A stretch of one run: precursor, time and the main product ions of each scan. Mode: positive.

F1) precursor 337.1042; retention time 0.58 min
(337.1013,100%) (287.8737,10%) (236.0512,9%) (170.9975,8%) (321.0835,8%) (252.1868,7%) (201.1326,6%) (213.0016,6%) (116.0725,6%) (131.0840,6%) (158.0781,6%) (311.0158,5%) (314.8610,5%) (189.0195,5%)

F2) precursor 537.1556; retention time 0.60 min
(280.0719,100%) (236.0452,34%) (278.0559,31%) (281.0711,15%) (279.0594,9%) (282.0643,7%) (261.0278,7%)

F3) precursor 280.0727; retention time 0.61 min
(280.0742,100%) (236.0431,44%) (150.0582,25%) (136.0730,17%) (104.0523,14%) (133.0353,12%) (168.0664,11%) (237.0511,11%) (239.1147,8%) (114.0535,7%) (278.0575,7%) (115.0755,7%) (136.9324,7%) (181.0880,7%)

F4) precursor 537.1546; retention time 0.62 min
(280.0726,100%) (236.0441,36%) (278.0562,31%) (281.0751,20%) (282.0715,14%) (279.0622,5%) (261.0311,5%) (237.0388,5%) (280.0248,4%)

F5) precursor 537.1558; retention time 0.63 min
(280.0709,100%) (278.0581,27%) (236.0459,25%) (281.0699,13%) (282.0721,5%)

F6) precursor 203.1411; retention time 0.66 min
(132.1015,100%) (203.1407,73%) (138.0538,13%) (157.1320,12%) (146.0246,9%) (188.9729,8%) (86.0920,8%) (133.1078,8%) (160.9564,8%) (190.1226,8%) (131.0296,7%) (135.1153,7%) (116.0733,7%) (158.0063,7%)

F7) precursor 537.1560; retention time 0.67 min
(280.0710,100%) (236.0473,35%) (278.0540,27%) (281.0723,9%) (356.1242,7%) (237.0356,6%) (279.2302,5%) (528.6276,5%) (272.0354,5%) (259.0923,5%) (140.0058,5%) (386.9811,4%) (396.0775,4%) (402.6684,4%)

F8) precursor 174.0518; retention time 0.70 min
(156.1367,100%) (157.1413,13%) (150.0127,11%) (174.0536,8%) (114.0993,7%) (123.0467,5%) (168.0145,5%) (85.0647,5%) (156.9615,5%) (158.1380,4%) (84.0799,4%)

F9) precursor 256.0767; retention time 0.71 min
(156.0108,100%) (256.0734,35%) (108.0454,18%) (101.0697,15%) (157.0131,14%) (103.0847,9%) (92.0486,7%)

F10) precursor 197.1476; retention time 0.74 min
(112.0854,100%) (197.1465,77%) (95.0599,72%) (178.1334,37%) (179.1386,10%) (96.0641,7%) (174.9703,6%) (113.0914,6%) (144.0106,6%) (139.9977,6%) (85.0665,5%) (158.0057,5%) (84.9585,5%) (130.0847,5%)

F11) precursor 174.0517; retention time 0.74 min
(156.1357,100%) (150.0140,15%) (85.0625,11%) (119.0641,5%) (132.0016,4%) (157.1407,4%)

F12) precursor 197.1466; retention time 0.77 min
(112.0860,100%) (95.0587,90%) (197.1475,75%) (178.1352,37%) (174.9764,8%) (122.9753,6%) (177.9943,6%) (94.0567,5%) (175.1992,5%) (190.9689,5%) (135.9453,5%) (122.9310,5%) (156.0167,5%) (169.9737,5%)

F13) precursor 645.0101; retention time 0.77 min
(645.0106,100%) (381.3097,46%) (478.5407,44%) (216.0914,43%) (320.0320,41%) (478.6798,41%) (475.3880,40%) (524.8789,35%) (547.9708,34%) (244.9570,32%) (259.1013,32%) (586.9900,32%) (331.2197,31%) (328.0381,29%)

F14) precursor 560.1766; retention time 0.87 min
(202.0503,100%) (381.1083,33%) (220.0616,30%) (122.0947,19%) (203.0496,17%) (351.0161,15%) (83.0861,13%) (204.0478,12%) (383.1088,12%) (280.1131,10%) (255.9828,9%) (305.2270,9%) (140.1041,8%) (431.9753,8%)

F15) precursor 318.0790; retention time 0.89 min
(295.0631,100%) (272.0470,45%) (293.0240,38%) (254.0385,35%) (313.0707,31%) (290.0554,28%) (153.9468,25%) (311.0397,23%) (83.0839,21%) (236.0315,19%) (172.0411,18%) (314.0755,17%) (296.0682,16%) (277.0537,14%)

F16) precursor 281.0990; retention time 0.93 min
(136.0610,100%) (281.1019,51%) (162.0396,23%) (83.0877,16%) (217.9575,11%) (108.0875,9%) (104.0540,9%) (98.0227,8%) (218.2064,8%) (110.0721,8%) (123.0551,8%) (152.0513,8%) (263.2342,7%) (193.1259,7%)

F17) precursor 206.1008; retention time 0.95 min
(188.0705,100%) (146.0596,33%) (118.0651,20%) (189.0746,18%) (159.0922,8%) (147.0629,8%) (143.0694,5%) (132.0793,5%) (144.0768,4%) (170.0514,4%)

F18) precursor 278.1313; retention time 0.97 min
(261.0977,100%) (150.0579,91%) (278.1345,75%) (136.0609,73%) (162.0408,57%) (262.1065,56%) (133.0306,25%) (165.0522,23%) (135.9238,17%) (272.0493,17%) (244.0272,17%) (263.1070,17%) (119.0332,16%) (247.0830,16%)

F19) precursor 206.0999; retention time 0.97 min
(188.0699,100%) (146.0596,61%) (189.0712,21%) (144.0795,20%) (143.0726,10%) (132.0787,9%) (118.0632,9%) (159.0921,8%) (170.0606,8%) (117.0682,6%) (116.0618,5%) (194.9939,5%)

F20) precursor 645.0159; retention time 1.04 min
(645.0109,100%) (478.9479,15%) (231.0431,15%) (138.0484,14%) (453.1071,14%) (626.2839,14%) (612.0164,14%) (315.8798,13%) (359.9852,13%) (641.4977,13%) (412.0603,12%) (443.0552,12%) (391.9319,11%) (513.0385,11%)

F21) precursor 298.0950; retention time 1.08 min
(136.0613,100%) (198.0247,16%) (120.0633,13%) (298.0943,13%) (272.0554,7%) (134.0785,6%) (137.0680,6%) (294.0464,5%) (152.0567,5%) (121.0758,5%) (204.8995,5%) (119.0251,4%) (165.9796,4%) (257.0463,4%)

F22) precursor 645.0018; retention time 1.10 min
(645.0108,100%) (495.0951,57%) (419.9734,51%) (320.0399,48%) (614.8301,48%) (124.0723,45%) (470.8365,42%) (539.5616,40%) (384.7557,39%) (430.0243,39%) (540.2842,39%) (585.9138,39%) (553.0813,37%) (336.0139,36%)

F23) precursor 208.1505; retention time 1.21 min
(190.1232,100%) (91.0526,19%) (191.1261,17%) (208.1469,13%) (105.0209,7%) (84.0826,6%) (125.9839,6%) (185.1735,6%) (169.1285,5%) (163.0238,5%) (138.9655,4%) (89.1035,4%)

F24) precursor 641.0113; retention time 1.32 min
(615.7795,100%) (319.2010,97%) (347.2172,94%) (532.8206,91%) (286.9287,89%) (379.0336,86%) (478.0197,86%) (355.0108,80%) (212.9000,77%) (442.4334,77%) (523.0449,74%) (524.4821,74%) (461.9037,71%) (501.9611,71%)

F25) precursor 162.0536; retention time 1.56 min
(162.0556,100%) (144.0438,22%) (116.0487,22%) (84.9602,14%) (96.1230,11%) (153.0331,11%) (139.9786,8%) (148.0514,8%) (153.1759,8%) (158.9896,7%) (134.0543,7%) (145.0751,6%)

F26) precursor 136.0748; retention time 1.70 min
(136.0757,100%) (105.0296,17%) (133.9821,11%) (113.0365,8%)

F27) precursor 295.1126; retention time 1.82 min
(150.0764,100%) (136.0624,13%) (151.0747,9%) (154.9394,8%) (278.1564,8%) (272.9265,7%) (274.1824,7%) (82.0652,7%) (184.9745,7%) (288.1459,7%) (171.0249,6%) (176.9990,6%) (226.2783,6%) (251.1195,6%)

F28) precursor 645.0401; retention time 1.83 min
(561.0317,100%) (504.9302,87%) (478.0085,85%) (349.9329,72%) (293.7202,65%) (351.0364,63%) (486.3119,59%) (547.1719,57%) (183.0032,54%) (578.1736,52%) (453.4708,50%) (369.9353,48%) (373.9715,48%) (641.0137,48%)

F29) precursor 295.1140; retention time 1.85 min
(150.0767,100%) (136.0729,53%) (137.0831,14%) (248.8562,11%) (293.2068,10%) (293.2286,9%) (207.0559,9%) (249.0351,9%) (119.0881,8%) (251.1249,8%) (144.0790,8%) (213.0114,8%) (119.0294,7%) (174.8747,7%)

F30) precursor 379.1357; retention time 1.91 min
(379.1366,100%) (216.0862,41%) (132.0804,21%) (204.0848,16%) (377.1791,12%) (159.0892,11%) (288.1078,11%) (283.0961,10%) (337.1989,10%) (276.1187,9%) (286.0992,9%) (260.1474,9%) (229.1304,8%) (313.2161,8%)

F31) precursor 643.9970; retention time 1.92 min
(644.0065,100%) (120.0768,11%) (517.9964,11%) (299.1378,11%) (523.6855,11%) (406.4360,10%) (602.0261,10%) (228.2706,9%) (622.0293,9%) (464.8802,9%) (184.0405,8%) (348.9798,8%) (550.8583,8%) (331.1569,8%)

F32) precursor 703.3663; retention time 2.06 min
(644.0161,100%) (645.0070,20%) (119.0822,15%) (404.9420,15%) (147.0638,12%) (367.8133,12%) (471.3383,11%) (517.3933,11%) (595.9089,11%) (616.9171,11%) (594.9254,10%) (200.1395,10%) (187.0941,10%) (182.0764,9%)

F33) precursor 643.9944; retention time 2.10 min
(160.8398,100%) (389.6678,85%) (436.9596,78%) (478.4894,72%) (641.4890,70%) (285.9039,67%) (525.0529,65%) (556.1338,65%) (377.0879,63%) (641.5966,63%) (452.7970,61%) (499.1329,61%) (580.8790,59%) (130.0626,57%)

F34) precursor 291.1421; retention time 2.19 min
(230.1153,100%) (257.0986,50%) (261.0974,49%) (275.1107,49%) (246.1036,46%) (187.1036,42%) (212.0819,38%) (232.1149,29%) (234.1093,29%) (177.0493,29%) (241.1218,29%) (205.0304,28%) (241.0387,28%) (143.1230,26%)

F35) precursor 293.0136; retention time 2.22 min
(293.0158,100%) (291.1449,13%) (223.0219,7%) (166.0917,6%) (279.0860,5%) (156.0140,5%) (227.0383,5%) (241.1290,5%) (134.0587,4%) (242.0776,4%) (257.1004,4%) (268.9857,4%) (187.0237,4%) (231.1146,4%)

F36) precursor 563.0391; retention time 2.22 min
(293.0126,100%) (294.0170,27%) (295.0088,11%) (363.0108,9%) (156.0027,6%) (313.0146,6%) (431.1646,6%) (271.0080,5%) (471.0152,5%) (427.1737,5%) (120.0827,5%) (345.9722,5%) (497.0833,4%) (167.0801,4%)

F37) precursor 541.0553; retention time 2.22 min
(271.0316,100%) (156.0114,59%) (272.0362,12%) (273.0269,10%) (116.0216,6%) (86.0953,5%) (168.1205,5%) (271.1143,5%) (465.0150,5%) (314.9911,5%) (415.0016,5%) (455.9837,5%) (373.1909,4%) (445.2287,4%)

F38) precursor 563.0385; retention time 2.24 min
(293.0139,100%) (311.0215,13%) (294.0171,12%) (292.9720,9%) (271.0273,5%) (296.0126,4%)

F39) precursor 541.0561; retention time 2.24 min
(271.0320,100%) (156.0097,53%) (272.0334,11%) (157.0129,10%) (158.0078,5%) (445.4989,5%)

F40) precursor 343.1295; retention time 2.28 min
(343.1321,100%) (224.0233,17%) (156.0108,12%) (166.0567,12%) (335.1827,10%) (268.0671,9%) (274.1582,9%) (170.1059,8%) (256.8929,8%) (256.9856,8%) (268.0944,8%) (217.1190,8%) (283.0492,8%) (234.0177,7%)

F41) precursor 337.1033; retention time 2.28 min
(337.1034,100%) (120.0807,9%) (245.0231,6%) (181.0978,6%) (254.0983,5%) (126.0575,5%) (249.0782,5%) (272.9509,5%) (217.0200,5%) (260.0772,5%) (262.0385,5%) (308.9344,5%) (121.0544,5%) (215.0199,4%)

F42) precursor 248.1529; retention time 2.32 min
(248.1543,100%) (225.0920,49%) (155.1174,35%) (113.0696,23%) (131.0464,17%) (240.1385,16%) (229.2144,15%) (119.0426,11%) (172.0966,10%) (240.1211,10%) (91.0524,10%) (237.9864,9%) (115.0733,8%) (210.0677,8%)

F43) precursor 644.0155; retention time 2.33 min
(644.0110,100%) (400.2105,9%) (518.8805,9%) (641.2161,9%) (292.9548,9%) (452.7458,8%) (538.7457,8%) (473.0946,8%) (495.3103,8%) (452.8633,7%) (249.0178,7%) (283.9024,7%) (409.1898,7%) (433.8878,7%)

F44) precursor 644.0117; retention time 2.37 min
(644.0107,100%) (495.3069,11%) (401.9096,8%) (339.2308,8%) (467.9314,7%) (331.9573,7%) (435.9981,7%) (169.1376,7%) (516.7885,7%) (640.6387,7%) (232.9161,6%) (414.2123,6%) (430.9023,6%) (532.8824,6%)

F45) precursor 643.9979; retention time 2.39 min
(382.0694,100%) (479.3607,100%) (495.3070,97%) (296.0491,86%) (391.8673,86%) (221.0666,80%) (475.4774,80%) (310.0887,77%) (485.1927,77%) (496.3040,77%) (275.0519,74%) (569.2205,71%) (335.0886,69%) (358.0732,69%)

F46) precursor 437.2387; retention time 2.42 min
(437.2339,100%) (342.1172,10%) (224.9975,9%) (136.0095,9%) (351.1600,9%) (372.8958,9%) (396.4008,9%) (372.0826,9%) (322.1500,8%) (395.0282,8%) (194.0685,8%) (306.1355,8%) (325.9895,8%) (207.0443,7%)

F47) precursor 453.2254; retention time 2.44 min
(453.2284,100%) (328.2116,29%) (140.0760,12%) (366.1667,11%) (187.0654,11%) (126.0226,10%) (375.3543,10%) (345.9631,10%) (85.0258,9%) (237.7353,9%) (254.0590,9%) (246.1202,9%) (372.8237,8%) (392.1850,8%)

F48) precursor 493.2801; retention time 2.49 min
(493.2839,100%) (319.0369,13%) (217.1238,13%) (423.2286,11%) (442.2681,11%) (293.0157,11%) (303.0463,11%) (363.0185,11%) (325.1354,11%) (358.1617,11%) (359.1531,11%) (420.9959,11%) (288.9583,10%) (333.0126,10%)

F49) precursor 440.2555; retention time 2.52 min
(440.2501,100%) (206.1167,38%) (294.2137,23%) (147.0436,20%) (277.1963,20%) (277.0437,8%) (291.1708,8%) (132.9853,7%) (249.0294,7%) (423.2267,7%) (218.1097,7%) (119.0479,7%) (293.0354,7%) (413.4798,7%)

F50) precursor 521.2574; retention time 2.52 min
(521.2591,100%) (361.0251,16%) (509.5472,15%) (86.0953,12%) (388.1096,11%) (404.0673,10%) (269.0977,10%) (345.9074,9%) (156.0155,8%) (314.1393,8%) (476.8968,8%) (308.0242,8%) (358.9487,8%) (361.1117,8%)

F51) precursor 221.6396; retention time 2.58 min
(107.0484,100%) (206.1165,62%) (108.0531,39%) (91.0544,20%) (216.0807,17%) (84.9599,14%) (105.0206,11%) (163.0433,10%) (178.0858,10%) (188.1774,10%) (218.0491,9%) (112.1006,8%) (216.9443,8%) (145.8757,8%)

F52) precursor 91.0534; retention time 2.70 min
(91.0541,100%) (88.0227,10%)

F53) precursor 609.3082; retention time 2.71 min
(609.3082,100%) (589.3494,4%) (473.1013,3%) (277.0336,3%) (424.0099,3%) (568.0951,3%) (342.1754,3%) (240.0690,2%) (451.9750,2%) (496.5952,2%) (543.4977,2%) (592.3903,2%) (198.0247,2%) (606.3525,2%)

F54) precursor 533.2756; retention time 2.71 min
(215.1394,100%) (319.1431,45%) (172.0701,14%) (120.0810,12%) (311.0723,11%) (118.0900,10%) (216.1445,10%) (344.0258,9%) (214.0989,8%) (255.9348,8%) (260.0987,8%) (364.9919,8%) (319.0707,8%) (474.0009,8%)

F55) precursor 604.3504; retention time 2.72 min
(587.3212,100%) (589.3265,82%) (604.3524,68%) (450.8522,63%) (353.1458,61%) (601.8120,60%) (598.0699,55%) (437.8556,52%) (499.6016,50%) (478.8632,48%) (496.0299,48%) (506.0613,48%) (587.8630,48%) (345.1145,47%)

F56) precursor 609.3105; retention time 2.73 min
(609.3118,100%) (592.3843,27%) (607.3057,6%) (501.7974,6%) (421.6635,5%) (395.0664,4%) (536.8000,4%) (595.3818,4%) (136.0743,4%) (418.2617,4%) (431.6588,4%) (506.7136,4%) (606.8207,4%) (278.1350,3%)

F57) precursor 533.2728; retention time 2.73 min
(215.1376,100%) (120.0794,32%) (319.1427,31%) (533.2737,31%) (352.6595,19%) (362.2192,15%) (260.1007,14%) (320.1450,14%) (229.9046,13%) (412.4813,12%) (359.0480,11%) (479.5159,11%) (280.1373,11%) (172.0692,10%)

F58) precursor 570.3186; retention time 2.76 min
(570.3206,100%) (453.0135,15%) (439.9134,13%) (497.1940,13%) (493.4768,11%) (531.1141,11%) (229.0770,11%) (486.2162,11%) (493.8980,11%) (548.7573,10%) (433.0757,10%) (249.0334,10%) (318.0055,9%) (326.9659,9%)

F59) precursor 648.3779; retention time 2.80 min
(648.3792,100%) (479.0537,59%) (337.0977,58%) (522.4062,54%) (577.1317,54%) (622.0605,48%) (577.5824,45%) (524.4771,44%) (645.0283,42%) (631.3206,41%) (645.3057,41%) (571.0424,39%) (155.0756,38%) (631.3666,38%)

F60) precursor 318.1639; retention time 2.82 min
(318.1661,100%) (149.0639,13%) (305.9810,10%) (235.0860,9%) (313.3600,8%) (308.1160,7%) (150.0880,7%) (203.0255,7%) (211.1423,7%) (256.0520,7%) (265.9826,7%) (316.1672,7%) (305.0195,7%) (144.0770,6%)

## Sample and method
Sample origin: Homo sapiens
Mass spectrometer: impact
Preparation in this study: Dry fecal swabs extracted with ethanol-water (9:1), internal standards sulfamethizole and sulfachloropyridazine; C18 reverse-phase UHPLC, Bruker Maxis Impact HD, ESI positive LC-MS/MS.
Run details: material: feces; extract: ethanol-water (9:1); time: day 0; method: C18 reverse phase, ESI positive, Maxis Impact HD; clinical group: healthy
Data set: Malawi Legume Study
Keywords: Stool, metabolomics
MassIVE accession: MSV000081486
